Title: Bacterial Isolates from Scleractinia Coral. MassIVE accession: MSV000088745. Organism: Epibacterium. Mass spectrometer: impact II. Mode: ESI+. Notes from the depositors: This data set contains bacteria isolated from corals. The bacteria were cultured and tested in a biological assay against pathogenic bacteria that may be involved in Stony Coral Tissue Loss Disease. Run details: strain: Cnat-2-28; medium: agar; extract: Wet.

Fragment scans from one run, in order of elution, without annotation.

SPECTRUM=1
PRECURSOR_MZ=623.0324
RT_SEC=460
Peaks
540.006 | 100
477.990 | 66
393.971 | 62
475.994 | 43
413.977 | 38
331.954 | 37
455.987 | 35
351.960 | 25
289.943 | 25
353.956 | 17
269.938 | 17
125.992 | 16
291.938 | 15
287.948 | 13
333.952 | 12
373.965 | 11
267.942 | 9
247.932 | 8
248.981 | 7
186.963 | 6
229.922 | 6
206.971 | 5

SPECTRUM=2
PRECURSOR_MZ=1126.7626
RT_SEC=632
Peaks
376.260 | 100
377.263 | 22
751.511 | 21
394.271 | 3

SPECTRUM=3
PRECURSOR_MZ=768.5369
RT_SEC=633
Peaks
376.260 | 100
398.242 | 55
393.286 | 35
582.858 | 5

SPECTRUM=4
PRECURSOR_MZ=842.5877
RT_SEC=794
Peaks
544.337 | 100
104.107 | 76
485.264 | 58
146.982 | 5

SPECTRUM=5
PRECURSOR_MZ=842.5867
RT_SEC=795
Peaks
544.337 | 100
104.107 | 76
485.264 | 57
146.982 | 5

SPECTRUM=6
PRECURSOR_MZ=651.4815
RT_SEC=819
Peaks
337.235 | 100
235.131 | 50
149.094 | 14
353.204 | 2

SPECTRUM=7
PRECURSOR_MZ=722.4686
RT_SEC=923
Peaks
275.204 | 100
722.468 | 38
440.215 | 22
578.522 | 5
81.070 | 3

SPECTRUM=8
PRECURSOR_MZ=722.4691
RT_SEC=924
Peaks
275.204 | 100
722.468 | 25
440.213 | 22
156.032 | 7
458.225 | 4
95.085 | 4

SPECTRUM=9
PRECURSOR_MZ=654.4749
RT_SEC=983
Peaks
156.033 | 100
654.477 | 59
95.085 | 10
121.101 | 5

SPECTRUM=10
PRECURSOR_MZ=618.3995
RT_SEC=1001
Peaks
156.033 | 100
336.148 | 45
354.159 | 34
540.006 | 25
418.264 | 22
436.273 | 15
618.403 | 15
393.970 | 14
331.954 | 7
95.085 | 5
289.946 | 4

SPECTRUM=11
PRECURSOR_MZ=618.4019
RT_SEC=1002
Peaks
156.033 | 100
336.148 | 45
354.158 | 29
540.006 | 21
418.263 | 20
436.273 | 13
618.402 | 13
393.970 | 10

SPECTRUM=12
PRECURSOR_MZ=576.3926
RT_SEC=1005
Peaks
156.033 | 100
376.253 | 41
338.164 | 16
394.264 | 12
576.392 | 9
95.086 | 6
81.070 | 4

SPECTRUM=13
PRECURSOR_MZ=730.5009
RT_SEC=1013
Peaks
184.074 | 100
86.096 | 12
185.076 | 10
124.999 | 8
730.500 | 6
156.032 | 3
95.085 | 2

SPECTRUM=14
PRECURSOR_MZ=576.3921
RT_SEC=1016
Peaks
156.033 | 100
376.252 | 40
138.022 | 30
394.262 | 12
95.085 | 6
81.070 | 4

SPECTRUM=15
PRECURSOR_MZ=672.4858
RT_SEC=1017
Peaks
156.033 | 100
376.252 | 79
672.487 | 40
95.085 | 7
81.070 | 5

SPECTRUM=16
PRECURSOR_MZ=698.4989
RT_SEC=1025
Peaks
156.033 | 100
402.267 | 49
698.501 | 38
138.022 | 24
434.257 | 11
279.232 | 8
416.246 | 8
95.085 | 5
109.101 | 5
420.278 | 4
320.155 | 3
81.070 | 3
123.117 | 2
696.476 | 2
680.487 | 2

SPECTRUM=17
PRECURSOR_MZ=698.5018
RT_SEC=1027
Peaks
156.033 | 100
402.267 | 47
698.501 | 31
138.022 | 24
416.247 | 18
434.257 | 14
279.232 | 10
95.085 | 6
109.101 | 5
157.035 | 4
420.278 | 4
81.070 | 4
113.096 | 3
318.138 | 2
123.118 | 2
135.117 | 2
304.158 | 2

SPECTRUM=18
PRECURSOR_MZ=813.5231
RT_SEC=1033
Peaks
184.073 | 100
195.003 | 46
813.524 | 19
86.096 | 3
125.000 | 3

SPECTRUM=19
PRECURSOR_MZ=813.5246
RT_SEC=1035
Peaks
184.073 | 100
195.003 | 51
813.523 | 20
86.096 | 4

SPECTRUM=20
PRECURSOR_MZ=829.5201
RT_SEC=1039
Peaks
184.073 | 100
829.518 | 41
125.001 | 3

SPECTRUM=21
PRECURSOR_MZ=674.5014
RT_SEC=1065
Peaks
156.032 | 100
138.022 | 31
392.247 | 24
410.257 | 19
674.502 | 13
390.230 | 9
408.241 | 8
672.485 | 5
374.236 | 4
265.254 | 4
95.086 | 2

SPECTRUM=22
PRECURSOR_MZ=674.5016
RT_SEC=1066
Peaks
156.032 | 100
138.022 | 31
392.246 | 27
410.257 | 25
674.501 | 15
390.231 | 5
408.243 | 5
374.236 | 5
265.252 | 4
95.086 | 2

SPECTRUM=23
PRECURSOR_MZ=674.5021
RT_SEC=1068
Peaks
156.032 | 100
138.022 | 30
392.246 | 28
410.257 | 22
674.501 | 13
157.035 | 4
374.236 | 4
265.252 | 3

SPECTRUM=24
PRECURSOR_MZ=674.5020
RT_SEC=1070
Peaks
156.033 | 100
392.247 | 31
138.022 | 31
410.257 | 24
674.502 | 13
157.035 | 4
374.237 | 4
265.253 | 3

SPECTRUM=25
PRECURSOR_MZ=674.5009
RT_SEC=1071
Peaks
156.033 | 100
138.022 | 33
392.247 | 33
410.257 | 25
674.501 | 14
374.237 | 4
157.035 | 4
265.253 | 4

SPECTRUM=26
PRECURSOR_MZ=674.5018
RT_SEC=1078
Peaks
156.033 | 100
138.022 | 33
392.246 | 32
410.257 | 25
674.501 | 13
374.236 | 5
157.035 | 4
265.253 | 4

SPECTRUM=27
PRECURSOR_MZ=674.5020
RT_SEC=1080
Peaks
156.033 | 100
392.247 | 35
138.022 | 30
410.257 | 26
674.501 | 15
157.036 | 4
374.237 | 4
265.253 | 4

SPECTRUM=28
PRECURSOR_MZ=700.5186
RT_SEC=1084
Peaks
156.032 | 100
418.263 | 32
700.517 | 24
436.273 | 24
265.253 | 5

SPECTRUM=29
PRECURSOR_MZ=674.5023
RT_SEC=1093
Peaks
156.032 | 100
392.247 | 35
138.022 | 31
410.257 | 31
674.501 | 20
265.253 | 5
374.236 | 4

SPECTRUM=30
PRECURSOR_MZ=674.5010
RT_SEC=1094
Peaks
156.033 | 100
138.022 | 32
392.247 | 28
410.257 | 21
674.501 | 12
265.253 | 4
374.236 | 4
